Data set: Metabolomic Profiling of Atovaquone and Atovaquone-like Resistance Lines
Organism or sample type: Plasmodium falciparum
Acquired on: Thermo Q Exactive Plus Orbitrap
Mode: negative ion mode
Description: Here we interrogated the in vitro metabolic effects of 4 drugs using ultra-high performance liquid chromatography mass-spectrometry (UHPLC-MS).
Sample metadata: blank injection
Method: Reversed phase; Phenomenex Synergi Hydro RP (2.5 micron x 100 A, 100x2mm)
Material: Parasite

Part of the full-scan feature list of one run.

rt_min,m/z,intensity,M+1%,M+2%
13.34,214.109,5.1e4,-,-
13.36,142.051,1.6e5,-,-
13.36,210.041,5.0e4,-,-
13.37,336.201,5.1e4,-,-
13.39,257.103,2.2e5,15,-
13.39,112.040,1.7e5,-,-
13.40,231.179,2.1e5,-,-
13.40,299.150,1.7e5,15,-
13.40,426.286,6.2e4,-,-
13.41,189.077,3.3e5,10,-
13.41,254.103,9.0e4,-,-
13.41,315.145,5.6e4,-,-
13.41,144.103,4.9e4,-,-
13.42,193.171,6.8e4,-,-
13.42,167.069,6.0e4,-,-
13.44,288.145,6.5e4,-,-
13.45,268.228,9.8e4,-,-
13.46,276.182,1.1e5,-,-
13.47,186.114,2.7e5,10,-
13.47,512.323,1.3e5,28,-
13.47,242.176,1.3e5,20,-
13.47,401.182,1.1e5,17,-
13.47,360.130,9.7e4,-,-
13.47,369.157,8.2e4,-,-
13.48,385.187,3.3e5,16,-
13.48,439.159,1.0e5,-,-
13.48,213.077,5.8e4,-,-
13.49,125.061,1.3e5,-,-
13.49,471.224,6.0e4,-,-
13.50,413.182,5.2e4,-,-
13.54,198.077,2.2e5,10,-
13.54,188.093,1.4e5,-,-
13.54,415.318,1.1e5,27,-
13.54,301.250,5.3e4,-,-
13.55,204.904,4.9e4,-,-
13.57,169.087,2.7e5,13,-
13.57,162.893,1.1e5,-,-
13.57,172.134,8.6e4,-,-
13.57,185.045,6.9e4,-,-
13.57,241.069,6.4e4,-,-
